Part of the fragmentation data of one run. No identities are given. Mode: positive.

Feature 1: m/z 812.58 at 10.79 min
strong (>30%): 150.13 151.13 200.95 294.94 336.93 491.91
medium (5-30%): 146.12 208.00 226.95 265.97 334.97 362.93 677.80 749.51

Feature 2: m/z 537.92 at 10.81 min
strong (>30%): 129.99 130.02 158.96 198.98 200.95 226.95 267.97
medium (5-30%): 206.06 221.12 265.97 283.31 285.81 535.32 537.84

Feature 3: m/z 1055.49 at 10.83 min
strong (>30%): 226.95 294.94 362.93 430.92 647.57
medium (5-30%): 158.97 227.96 228.95 297.00 431.91 433.01 786.87 871.72 873.73

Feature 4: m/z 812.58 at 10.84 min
strong (>30%): 134.10 150.13 150.16 151.13 226.95 336.93 404.94 472.90 812.52
medium (5-30%): 158.96 295.04 537.94 554.81 582.88

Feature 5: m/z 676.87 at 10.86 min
strong (>30%): 200.95 226.95 265.97 270.98 336.93
medium (5-30%): 118.97 129.99 184.08 197.97 266.97 268.98 338.93 338.96 494.88

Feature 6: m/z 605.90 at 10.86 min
strong (>30%): 135.00 200.95 226.95 265.96 605.91
medium (5-30%): 109.10 125.13 150.13 197.98 319.31 337.17 464.31 602.61 605.88

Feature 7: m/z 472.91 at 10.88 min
strong (>30%): 129.99 135.00 158.96 176.98 200.95 237.14 243.13 270.96 271.00 331.89 403.25 470.31 471.35 473.29

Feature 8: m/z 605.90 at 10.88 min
strong (>30%): 200.95 226.95 265.96 336.92 404.92 537.38
medium (5-30%): 311.93 376.99 401.94 437.21 470.93 530.86 603.47 604.35

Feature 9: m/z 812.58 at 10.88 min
strong (>30%): 150.13 336.93
medium (5-30%): 186.13 226.95 265.96 294.94 362.94 363.18 404.92 405.93 472.90 495.57 502.91 743.57

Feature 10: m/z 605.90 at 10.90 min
strong (>30%): 95.09 200.78 200.95 226.95 265.97 336.93 401.94 402.97 442.87 603.42
medium (5-30%): 158.96 243.94 266.01 604.40

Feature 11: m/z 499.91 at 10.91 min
strong (>30%): 158.96 226.95 497.58
medium (5-30%): 90.98 159.97 176.97 227.96 248.94 254.16 294.95 388.90 462.30 496.58 497.19

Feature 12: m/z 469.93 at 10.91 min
strong (>30%): 129.99 159.97 200.96 204.09 422.83 467.78
medium (5-30%): 130.49 158.96 197.97 226.95 265.97 335.15 377.89 467.52

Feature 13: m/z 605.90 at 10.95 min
strong (>30%): 97.10 179.07 197.98 200.95 221.97 226.95 250.16 265.96 404.91 409.18 434.91 503.13 534.85 603.41

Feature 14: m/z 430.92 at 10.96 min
strong (>30%): 158.96 226.95
medium (5-30%): 90.98 150.12 159.97 160.97 165.15 195.07 230.26 241.12 287.09 287.15 375.32 429.33

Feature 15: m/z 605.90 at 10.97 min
strong (>30%): 200.95 226.95 265.96
medium (5-30%): 104.01 158.97 166.17 239.97 247.05 291.12 329.13 333.95 337.95 438.18 603.37

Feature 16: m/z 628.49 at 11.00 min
strong (>30%): 560.50 561.50
medium (5-30%): 201.96 226.95 227.95 285.03 435.89 550.36 562.52 595.29 625.62 626.64 628.42 628.62

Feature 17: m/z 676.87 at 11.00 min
strong (>30%): 200.95 226.96 336.93
medium (5-30%): 157.12 163.08 174.96 184.07 201.96 202.95 243.93 255.12 270.98 494.56 609.38

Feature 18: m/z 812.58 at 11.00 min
strong (>30%): 150.13 226.95 537.92 540.90 566.91
medium (5-30%): 247.15 268.97 277.18 336.92 460.91 561.50 610.91 701.32 775.49

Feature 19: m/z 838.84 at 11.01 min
strong (>30%): 226.95 362.93 430.92 498.91
medium (5-30%): 135.00 216.93 227.96 294.94 297.94 364.94 383.95 406.92 566.89 772.52

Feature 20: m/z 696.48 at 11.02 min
strong (>30%): 560.50
medium (5-30%): 90.98 135.00 200.95 226.95 239.09 277.18 336.92 352.90 420.91 561.50 561.59 562.51 621.87

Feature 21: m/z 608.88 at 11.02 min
strong (>30%): 200.95
medium (5-30%): 158.96 189.14 197.97 225.04 226.95 238.11 249.14 268.94 294.94 336.93 408.27 573.36 607.36

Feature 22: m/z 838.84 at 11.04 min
strong (>30%): 226.95 362.93 430.91
medium (5-30%): 129.99 158.96 173.08 294.94 432.92 498.91 527.87 556.87 566.89 634.87 663.31

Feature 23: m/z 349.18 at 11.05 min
strong (>30%): 349.18
medium (5-30%): 105.07 148.00 191.03 213.01 231.14 237.55 275.15 336.16

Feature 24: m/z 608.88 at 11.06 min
strong (>30%): 200.95 265.96
medium (5-30%): 151.08 158.97 202.96 226.95 239.10 270.00 270.98 294.90 301.15 336.94 589.73 606.53

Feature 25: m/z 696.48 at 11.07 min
strong (>30%): 226.95 270.98 362.92 364.95 560.51 561.51
medium (5-30%): 164.01 268.94 402.93 421.90 422.87 464.82 494.56 534.85

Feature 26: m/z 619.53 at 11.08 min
strong (>30%): 619.53
medium (5-30%): 106.95 158.97 203.06 226.95 237.12 298.92 336.93 338.35 413.30 437.84 481.28 617.17 617.48

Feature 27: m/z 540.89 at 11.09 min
strong (>30%): 200.95 226.95 236.23 264.27 265.26 282.28 288.16 407.15 516.35
medium (5-30%): 150.13 196.07 224.24 240.27 254.28

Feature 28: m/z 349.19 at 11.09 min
strong (>30%): 166.97 349.18
medium (5-30%): 174.14 266.13 267.07 287.71 290.53 290.58 293.15 303.20 333.15 347.14 347.17 347.25

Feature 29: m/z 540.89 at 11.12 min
strong (>30%): 135.00 158.97 200.95
medium (5-30%): 129.98 132.99 137.06 137.13 174.95 226.96 283.32 537.19 538.30 538.39 540.85

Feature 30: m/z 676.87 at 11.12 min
strong (>30%): 158.96 200.95 226.95 265.97 270.98 336.92
medium (5-30%): 195.14 201.96 265.15 294.94 308.17 362.92 379.91 406.96

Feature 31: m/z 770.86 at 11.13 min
strong (>30%): 226.95 362.93 430.92
medium (5-30%): 158.97 184.08 242.93 264.11 294.94 298.02 298.16 363.93 366.90 614.80 726.50

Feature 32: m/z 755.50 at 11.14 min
strong (>30%): 184.08 226.95 619.53 620.53
medium (5-30%): 129.99 158.96 200.95 270.97 294.94 298.93 399.19 414.27 466.86 622.55

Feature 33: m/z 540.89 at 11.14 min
strong (>30%): 200.95
medium (5-30%): 129.99 134.02 135.00 158.97 226.96 243.13 265.95 268.94 282.32 381.05 493.54 537.61 538.78

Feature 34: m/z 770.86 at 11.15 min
strong (>30%): 226.95 362.93 430.92
medium (5-30%): 108.08 150.13 158.97 184.07 294.94 363.93 364.93 431.93 469.33 498.84 498.90

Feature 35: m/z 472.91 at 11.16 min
strong (>30%): 129.99 135.00 158.97 200.96 279.24 303.23 314.88 471.33 471.39
medium (5-30%): 90.98 107.97 195.07 265.97 363.17

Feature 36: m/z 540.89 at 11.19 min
strong (>30%): 135.00 200.95
medium (5-30%): 197.98 226.95 251.99 254.14 270.97 282.28 294.94 453.89 495.55 506.55 538.58 539.38

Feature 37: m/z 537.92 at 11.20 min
strong (>30%): 129.99 158.96 200.95 254.28 265.97 536.27 538.30
medium (5-30%): 130.99 148.00 230.93 255.30 280.26 371.19 489.32

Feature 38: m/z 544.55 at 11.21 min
strong (>30%): 135.00 200.95 202.96 244.05 270.97 273.18 283.12 333.21 343.14 365.19 541.36 544.55
medium (5-30%): 268.09 407.21

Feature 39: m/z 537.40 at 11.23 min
strong (>30%): 129.99 197.97 200.95 226.95 537.40
medium (5-30%): 123.04 123.12 198.98 255.29 265.96 271.99 408.47 473.90 537.32

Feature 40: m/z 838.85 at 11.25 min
strong (>30%): 158.96 173.08 175.12 226.95 362.93 430.92 498.90
medium (5-30%): 150.14 175.04 242.92 294.94 363.93 431.92 686.44

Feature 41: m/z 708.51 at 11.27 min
strong (>30%): 551.33 607.40 608.40 663.46 664.46
medium (5-30%): 184.07 226.95 228.95 268.96 286.01 495.27 609.38 634.87 665.48

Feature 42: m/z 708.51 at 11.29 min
strong (>30%): 226.95 449.82 551.33 552.33 607.40 608.40 663.46 664.47
medium (5-30%): 306.94 375.94 395.88 435.10 495.26 644.85

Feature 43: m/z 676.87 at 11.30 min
strong (>30%): 200.96 336.93
medium (5-30%): 158.97 185.07 223.06 226.95 237.12 265.96 270.98 302.98 440.14 480.12 607.40 613.56

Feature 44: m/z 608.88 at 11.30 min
strong (>30%): 200.95 226.95
medium (5-30%): 135.01 158.96 197.98 243.95 264.27 265.96 270.98 310.99 336.93 362.93 414.98 448.86

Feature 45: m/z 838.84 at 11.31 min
strong (>30%): 158.97 226.95 294.94 362.93 430.92
medium (5-30%): 150.13 173.08 174.08 175.13 180.14 498.91 702.86 770.88 838.52

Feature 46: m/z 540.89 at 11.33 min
strong (>30%): 200.95 226.95
medium (5-30%): 124.94 129.99 130.99 135.00 135.08 158.96 255.90 256.26 264.27 265.96 489.32 523.55

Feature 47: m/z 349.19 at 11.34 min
strong (>30%): 319.16 349.19
medium (5-30%): 129.99 131.07 142.95 221.08 347.25 349.24

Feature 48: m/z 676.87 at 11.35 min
strong (>30%): 200.95 226.95 265.96 336.93 404.92 430.92 472.90 540.90 663.47 676.48
medium (5-30%): 337.98 357.26 542.79 676.54

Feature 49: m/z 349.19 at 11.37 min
strong (>30%): 349.18
medium (5-30%): 136.09 165.94 203.12 274.12 322.07 347.23 349.23
weak (<5%): 46.30

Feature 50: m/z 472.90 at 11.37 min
strong (>30%): 135.00 158.96 200.53 200.96 226.95 263.20 304.21 332.09 369.19 380.98 409.31 470.40 471.26
medium (5-30%): 198.98

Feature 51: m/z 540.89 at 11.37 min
strong (>30%): 135.00 158.97 200.96 267.12 270.98
medium (5-30%): 163.08 211.10 265.96 266.29 282.31 284.29 332.89 420.93 507.82

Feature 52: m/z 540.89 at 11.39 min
strong (>30%): 200.95
medium (5-30%): 129.99 135.00 158.97 226.95 229.00 243.93 266.29 270.98 284.30 389.30 522.52 539.30 541.11

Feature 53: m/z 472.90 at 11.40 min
strong (>30%): 158.96 200.96 270.98
medium (5-30%): 132.99 135.01 197.97 253.12 265.96 269.00 348.16 430.51 470.26 471.19 473.19

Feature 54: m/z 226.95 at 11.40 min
strong (>30%): 100.11 111.12 128.15 155.07 158.10 166.06 168.08 169.09 183.09 184.21 185.10 205.04 210.11 214.16

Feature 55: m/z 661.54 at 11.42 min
strong (>30%): 661.55
medium (5-30%): 129.99 158.97 200.95 226.95 255.94 265.96 285.12 354.89 362.94 378.90 607.44 661.47 661.62

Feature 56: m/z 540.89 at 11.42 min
strong (>30%): 135.00 197.98 200.95 226.95 266.29 284.29
medium (5-30%): 132.99 158.96 203.00 256.26 276.02 298.89 443.00 482.21

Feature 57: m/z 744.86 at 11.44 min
strong (>30%): 200.95 226.95 265.96 336.93 404.92
medium (5-30%): 129.99 294.94 362.93 401.94 414.18 470.93 541.29 650.86 683.67

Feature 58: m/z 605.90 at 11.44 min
strong (>30%): 158.96 200.95 226.95 265.97
medium (5-30%): 132.99 159.97 228.96 230.93 266.98 336.93 376.93 510.89 588.81 604.33

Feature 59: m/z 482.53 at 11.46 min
strong (>30%): 482.53
medium (5-30%): 200.95 226.26 237.11 254.28 258.28 282.33 311.07 381.15 408.27 444.86 464.51 482.26 482.62

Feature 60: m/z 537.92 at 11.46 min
strong (>30%): 200.95
medium (5-30%): 129.99 189.04 197.98 226.95 266.98 267.06 282.32 330.89 332.23 462.53 516.37 535.49 537.61

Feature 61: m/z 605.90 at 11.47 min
strong (>30%): 129.98 200.95 226.95 265.96
medium (5-30%): 140.96 158.96 159.97 197.98 199.00 267.11 310.93 336.93 352.94 398.97

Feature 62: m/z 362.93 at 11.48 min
strong (>30%): 158.96 226.95
medium (5-30%): 90.97 158.82 161.03 230.05 230.10 232.06 295.09 344.24 360.24 361.14 362.82 363.24

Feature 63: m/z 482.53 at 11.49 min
strong (>30%): 464.52 482.53
medium (5-30%): 99.10 162.94 226.26 240.06 240.92 249.13 254.29 307.18 322.87 324.37 352.24 482.58

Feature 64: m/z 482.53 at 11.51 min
strong (>30%): 113.14 305.17 482.53
medium (5-30%): 200.95 222.91 227.26 230.06 254.29 258.28 271.96 329.13 333.17 480.55 482.40

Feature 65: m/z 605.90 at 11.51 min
strong (>30%): 200.95 226.95 265.96 336.93 404.90
medium (5-30%): 158.96 197.97 267.98 279.98 294.94 333.95 362.93 363.93 577.18

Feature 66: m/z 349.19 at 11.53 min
strong (>30%): 184.08 349.18
medium (5-30%): 119.09 148.00 184.42 215.06 218.12 231.07 275.04 281.17 331.18 345.49 347.24
weak (<5%): 157.27

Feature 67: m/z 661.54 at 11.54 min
strong (>30%): 158.97 226.95 661.54
medium (5-30%): 119.01 191.11 207.14 216.88 216.93 222.12 321.25 362.93 474.89 534.84 659.60

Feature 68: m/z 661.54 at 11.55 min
strong (>30%): 158.96 282.33 321.24 434.90 488.87 661.54
medium (5-30%): 226.95 255.94 258.21 271.01 284.91 295.74 320.94 659.50

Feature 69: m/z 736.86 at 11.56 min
strong (>30%): 106.95 158.96 164.92 200.96 226.95 233.12 237.11 295.15 350.73 362.93 404.90 430.91 445.20 465.23

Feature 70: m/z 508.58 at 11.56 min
strong (>30%): 508.58
medium (5-30%): 98.91 129.99 137.05 200.97 226.95 230.93 239.96 314.89 371.16 376.35 432.78 508.35 508.72

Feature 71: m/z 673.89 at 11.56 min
strong (>30%): 150.13 200.95 226.95 265.96 269.04 336.93 362.93 446.99
medium (5-30%): 158.97 197.99 235.12 301.26 327.14 671.94

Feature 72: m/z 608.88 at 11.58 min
strong (>30%): 158.96 200.95 226.95 268.94
medium (5-30%): 129.99 150.12 202.02 265.97 271.98 277.16 283.25 336.93 439.93 447.24

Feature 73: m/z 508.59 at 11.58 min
strong (>30%): 508.58
medium (5-30%): 121.10 129.99 140.96 158.97 230.93 232.93 237.16 241.96 243.94 271.32 284.88 400.88 409.26

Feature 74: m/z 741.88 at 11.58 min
strong (>30%): 158.96 200.95 226.95 265.97 336.93 381.29 430.92 582.89
medium (5-30%): 197.98 362.93 404.92 466.24 472.93 583.87

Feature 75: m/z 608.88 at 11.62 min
strong (>30%): 200.95
medium (5-30%): 129.99 158.96 197.98 226.96 247.92 253.08 265.96 270.98 310.93 336.93 367.22 576.88 606.43

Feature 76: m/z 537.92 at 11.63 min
strong (>30%): 129.99 158.97 197.98 200.95 226.96 265.96
medium (5-30%): 181.10 230.93 243.94 268.30 283.12 294.21 295.14 337.15

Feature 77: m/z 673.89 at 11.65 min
strong (>30%): 150.13 158.96 200.95 226.95 242.92 265.96 336.93 404.91 446.94
medium (5-30%): 151.13 230.92 294.95 366.06 416.89

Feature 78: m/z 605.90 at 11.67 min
strong (>30%): 200.95 226.95 265.97
medium (5-30%): 129.99 135.00 158.97 197.09 197.97 198.97 298.93 310.92 448.86 580.73 602.95

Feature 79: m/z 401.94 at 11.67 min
strong (>30%): 129.99 130.99 194.96 311.30 399.21 400.30
medium (5-30%): 193.09 198.98 199.00 200.95 246.92 265.96 283.27 386.17

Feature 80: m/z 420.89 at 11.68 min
strong (>30%): 148.99 158.96 192.08 216.06 216.93 218.93 249.11 284.96 285.05 353.27 354.27 380.22 419.27 421.22

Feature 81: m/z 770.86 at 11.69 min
strong (>30%): 226.95 430.92
medium (5-30%): 129.99 158.96 270.98 294.94 300.89 362.93 363.93 498.90 545.83 570.90 590.77 704.14

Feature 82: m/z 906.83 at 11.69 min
strong (>30%): 226.96 362.93 430.92 498.90 566.89
medium (5-30%): 122.10 158.97 175.96 283.27 432.93 568.90 634.87 694.40 791.86

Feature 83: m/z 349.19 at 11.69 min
strong (>30%): 349.18
medium (5-30%): 292.21 334.16 337.19 338.95 347.03 347.14 347.18 349.27

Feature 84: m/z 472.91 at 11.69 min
strong (>30%): 129.99 135.00 200.95
medium (5-30%): 108.08 150.13 173.12 197.97 255.12 265.97 270.98 336.92 378.95 425.42 473.26

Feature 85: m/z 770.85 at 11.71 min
strong (>30%): 226.95 362.93 430.92
medium (5-30%): 158.97 216.93 227.96 294.94 295.94 363.01 363.93 430.79 498.90 526.83 770.59

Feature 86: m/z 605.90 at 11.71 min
strong (>30%): 158.97 200.95 226.95 265.96
medium (5-30%): 128.15 162.95 243.95 266.01 270.97 336.94 350.19 448.85 527.29 603.40

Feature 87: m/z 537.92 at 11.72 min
strong (>30%): 129.99 200.95 226.95
medium (5-30%): 158.96 197.98 198.14 201.95 215.99 251.16 310.31 531.86 535.25 535.31 537.60

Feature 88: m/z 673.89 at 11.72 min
strong (>30%): 129.99 158.96 200.95 216.92 226.95 265.97 266.98 336.92
medium (5-30%): 150.13 167.01 268.95 337.94 404.91 404.94

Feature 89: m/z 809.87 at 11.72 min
strong (>30%): 150.13 158.96 226.95
medium (5-30%): 151.13 215.00 237.15 336.93 337.93 362.97 401.94 430.91 469.92 472.91 540.89

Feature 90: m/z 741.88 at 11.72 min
strong (>30%): 200.95 226.96 265.97 333.96 336.93
medium (5-30%): 131.09 135.01 158.96 266.97 299.92 362.93 385.18 401.94 638.82

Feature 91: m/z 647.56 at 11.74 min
strong (>30%): 226.95 647.57
medium (5-30%): 90.97 133.10 200.96 239.97 282.32 341.31 343.32 363.28 374.94 375.94 451.90 641.04

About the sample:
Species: Homo sapiens
Mass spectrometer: maXis
Preparation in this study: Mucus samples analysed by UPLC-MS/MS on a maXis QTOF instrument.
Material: sinus mucus
Study: CF sinusitis samples
Tags: cystic fibrosis, sinusitis, sputum
